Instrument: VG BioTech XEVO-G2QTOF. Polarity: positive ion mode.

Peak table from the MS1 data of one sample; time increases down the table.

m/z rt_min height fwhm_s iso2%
429.235 12.08 2.5e2 4 -
275.125 12.08 2.3e2 2 -
235.182 12.08 2.2e2 10 -
573.394 12.08 2.2e2 5 -
182.192 12.08 1.7e2 15 -
485.356 12.09 3.5e2 6 -
375.215 12.09 1.9e2 3 -
170.092 12.09 1.7e2 8 -
409.180 12.09 1.4e2 5 -
772.609 12.09 1.4e2 4 -
363.154 12.10 2.7e2 5 -
236.968 12.10 1.9e2 7 -
138.092 12.10 1.3e2 12 -
287.122 12.10 1.3e2 7 -
317.133 12.10 1.3e2 6 -
441.262 12.10 1.2e2 6 -
837.557 12.11 3.9e2 4 -
235.133 12.11 1.5e2 7 -
596.503 12.11 1.4e2 6 -
485.371 12.11 1.3e2 9 -
207.160 12.11 4.0e2 14 -
275.128 12.11 2.2e2 7 -
224.168 12.11 2.1e2 5 -
121.068 12.11 1.9e2 3 -
347.187 12.11 1.5e2 5 -
428.374 12.11 1.5e2 7 -
235.179 12.14 2.4e2 5 -
246.120 12.14 2.1e2 8 -
486.369 12.14 1.7e2 4 -
100.075 12.14 1.6e2 6 -
114.090 12.14 1.4e2 5 -
171.149 12.15 3.8e2 11 -
153.143 12.15 2.8e2 6 -
189.954 12.16 1.3e2 7 -
793.523 12.16 1.3e2 3 -
224.163 12.17 2.7e2 8 -
191.959 12.17 1.5e2 14 -
129.065 12.18 1.7e2 13 -
379.150 12.18 1.6e2 13 -
391.289 12.18 1.6e2 8 -
254.155 12.19 3.6e2 26 -
139.915 12.19 2.4e2 9 -
427.165 12.19 1.3e2 5 -
337.209 12.20 2.0e2 15 -
365.157 12.20 1.9e2 6 -
526.236 12.20 1.9e2 8 -
185.115 12.20 1.8e2 9 -
383.182 12.20 1.7e2 6 -
290.142 12.20 1.6e2 2 -
705.491 12.20 1.5e2 7 -
815.492 12.20 1.3e2 3 -
525.219 12.21 3.0e2 8 -
170.098 12.21 2.4e2 7 -
525.235 12.21 1.9e2 4 -
189.052 12.21 1.8e2 3 -
331.156 12.22 1.4e2 7 -
381.166 12.23 2.2e2 16 -
251.184 12.23 2.0e2 13 -
337.219 12.25 1.8e2 5 -
112.088 12.25 3.2e2 8 -
509.236 12.25 1.2e2 6 -
525.234 12.28 2.8e2 6 -
277.103 12.28 1.7e2 8 -
399.182 12.28 1.3e2 4 -
187.127 12.29 2.4e2 5 -
273.164 12.29 1.2e2 6 -
351.193 12.30 4.2e2 3 -
337.206 12.30 1.4e2 8 -
633.443 12.30 1.2e2 5 -
441.262 12.31 1.5e2 4 -
365.172 12.32 4.0e2 7 -
189.960 12.32 1.7e2 4 -
321.131 12.32 1.5e2 3 -
204.870 12.32 1.3e2 5 -
565.148 12.32 3.0e2 14 -
236.143 12.32 2.8e2 4 -
191.961 12.32 2.0e2 5 -
207.162 12.32 2.0e2 6 -
242.286 12.32 1.9e2 12 -
527.233 12.32 1.4e2 3 -
336.200 12.32 1.2e2 4 -
353.205 12.33 3.4e2 11 -
626.662 12.33 1.4e2 9 -
149.022 12.33 1.4e2 15 -
429.006 12.33 1.3e2 7 -
224.166 12.34 2.8e2 5 -
365.182 12.34 2.4e2 5 -
284.328 12.34 2.2e2 8 -
111.092 12.34 1.2e2 8 -
429.240 12.35 3.1e2 3 -
399.188 12.35 2.0e2 6 -
246.117 12.35 1.8e2 12 -
633.428 12.35 1.2e2 6 -
189.048 12.36 1.2e2 6 -
86.080 12.37 1.4e2 16 -
354.416 12.38 2.7e2 5 -
273.112 12.38 1.7e2 6 -
381.155 12.38 1.3e2 10 -
191.964 12.38 1.2e2 8 -
170.097 12.38 2.0e2 5 -
